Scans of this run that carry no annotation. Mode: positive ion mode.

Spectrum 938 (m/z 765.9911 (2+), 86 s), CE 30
(86.0966 13)
(104.1073 100)
(146.9828 12)
(304.1552 3)
(304.1963 7)
(313.2736 8)
(459.2496 85)
(460.2503 7)
(518.3232 89)
(519.3260 8)
(1013.6444 10)

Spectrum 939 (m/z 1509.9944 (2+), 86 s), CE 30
(86.0967 12)
(104.1073 100)
(105.1109 6)
(146.9822 10)
(313.2749 5)
(459.2496 65)
(460.2530 21)
(510.3572 3)
(518.3235 64)
(519.3269 24)
(1013.6580 31)
(1014.6616 42)
(1509.9949 17)

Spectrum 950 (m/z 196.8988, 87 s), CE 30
(197.1306 1)
(197.1737 100)

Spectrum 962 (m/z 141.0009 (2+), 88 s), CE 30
(77.0387 8)
(95.0495 100)
(105.0451 33)
(196.9104 14)

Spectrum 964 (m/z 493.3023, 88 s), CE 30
(100.0902 13)
(152.1361 15)
(196.8895 100)
(270.9014 14)
(304.1812 32)
(312.9575 16)
(407.9959 15)
(408.2003 15)

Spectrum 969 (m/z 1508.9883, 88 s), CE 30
(86.0967 13)
(104.1073 100)
(146.9823 13)
(313.2746 8)
(459.2497 79)
(510.3568 5)
(518.3235 75)
(1013.6586 44)
(1509.0015 4)

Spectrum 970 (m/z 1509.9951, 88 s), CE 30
(86.0967 14)
(104.1073 100)
(105.1107 7)
(146.9823 12)
(313.2746 6)
(459.2498 62)
(460.2525 20)
(518.3237 54)
(519.3269 22)
(1013.6584 19)
(1014.6625 25)
(1509.9958 3)

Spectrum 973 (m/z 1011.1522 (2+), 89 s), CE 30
(86.0967 8)
(104.1073 100)
(105.1108 3)
(184.0748 4)
(762.9904 4)
(763.4868 3)
(1011.1531 16)

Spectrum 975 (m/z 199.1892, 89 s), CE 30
(74.0965 1)
(199.1894 100)

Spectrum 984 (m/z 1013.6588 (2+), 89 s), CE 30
(86.0967 13)
(104.1073 100)
(146.9823 10)
(313.2751 7)
(459.2497 82)
(518.3235 92)
(1013.6586 32)

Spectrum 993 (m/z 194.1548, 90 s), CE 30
(98.0602 1)
(135.0447 6)
(194.1547 100)

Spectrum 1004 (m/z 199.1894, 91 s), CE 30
(74.0965 1)
(115.0758 1)
(196.8754 1)
(199.1894 100)

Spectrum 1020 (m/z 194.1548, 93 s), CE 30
(98.0603 1)
(135.0446 6)
(194.1546 100)

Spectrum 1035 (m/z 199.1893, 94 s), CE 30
(74.0967 1)
(199.1894 100)

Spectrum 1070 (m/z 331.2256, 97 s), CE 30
(331.2255 100)
(331.3208 1)

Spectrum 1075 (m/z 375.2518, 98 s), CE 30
(249.1124 1)
(375.2518 100)

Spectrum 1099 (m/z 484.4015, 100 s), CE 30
(88.1124 100)

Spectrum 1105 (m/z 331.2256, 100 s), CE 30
(331.2256 100)

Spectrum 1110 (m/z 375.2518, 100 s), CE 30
(249.1107 1)
(375.2517 100)

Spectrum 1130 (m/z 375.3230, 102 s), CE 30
(97.1015 62)
(109.1019 100)

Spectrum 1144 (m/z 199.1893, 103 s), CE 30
(74.0965 1)
(199.1894 100)

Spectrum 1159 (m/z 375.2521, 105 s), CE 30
(201.8158 1)
(375.2519 100)

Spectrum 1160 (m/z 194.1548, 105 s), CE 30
(135.0446 6)
(194.1547 100)

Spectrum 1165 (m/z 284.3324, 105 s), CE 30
(71.0796 1)
(71.0848 1)
(284.3323 100)

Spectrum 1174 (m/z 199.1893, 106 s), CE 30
(74.0967 1)
(199.1895 100)

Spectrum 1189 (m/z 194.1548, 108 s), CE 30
(98.0604 1)
(135.0444 6)
(194.1547 100)

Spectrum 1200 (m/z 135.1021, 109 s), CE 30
(75.3867 100)

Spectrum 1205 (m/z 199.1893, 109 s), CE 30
(74.0966 1)
(199.1894 100)

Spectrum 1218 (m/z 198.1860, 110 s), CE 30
(83.0858 1)
(97.1014 1)
(198.1860 100)

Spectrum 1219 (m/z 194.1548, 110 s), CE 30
(98.0601 1)
(135.0445 6)
(194.1546 100)

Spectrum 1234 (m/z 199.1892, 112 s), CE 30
(74.0965 1)
(100.0757 1)
(196.7729 1)
(199.1894 100)

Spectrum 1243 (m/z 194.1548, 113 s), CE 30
(98.0602 1)
(135.0446 6)
(194.1546 100)

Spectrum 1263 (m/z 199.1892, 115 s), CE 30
(74.0966 1)
(199.1894 100)

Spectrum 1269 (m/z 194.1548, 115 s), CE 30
(98.0600 1)
(135.0445 6)
(194.1546 100)

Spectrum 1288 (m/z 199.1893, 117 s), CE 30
(74.0966 1)
(197.0916 1)
(199.1894 100)

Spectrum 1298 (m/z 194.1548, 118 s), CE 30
(98.0601 1)
(135.0446 6)
(194.1546 100)

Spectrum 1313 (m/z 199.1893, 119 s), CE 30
(74.0965 1)
(196.8900 1)
(196.9107 1)
(199.1894 100)

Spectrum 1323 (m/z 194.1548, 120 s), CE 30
(98.0601 1)
(135.0445 6)
(194.1546 100)

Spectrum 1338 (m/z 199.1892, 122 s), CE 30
(74.0966 1)
(100.0761 1)
(196.9102 1)
(199.1894 100)

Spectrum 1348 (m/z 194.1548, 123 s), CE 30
(98.0605 1)
(135.0446 6)
(194.1546 100)

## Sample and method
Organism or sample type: Homo sapiens
MS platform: Thermo Q Exactive Plus Orbitrap
Sample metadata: material: jejunum lumen supernatant; method: CSH, positive mode; time: time point 4; factor: Time point 4
Title: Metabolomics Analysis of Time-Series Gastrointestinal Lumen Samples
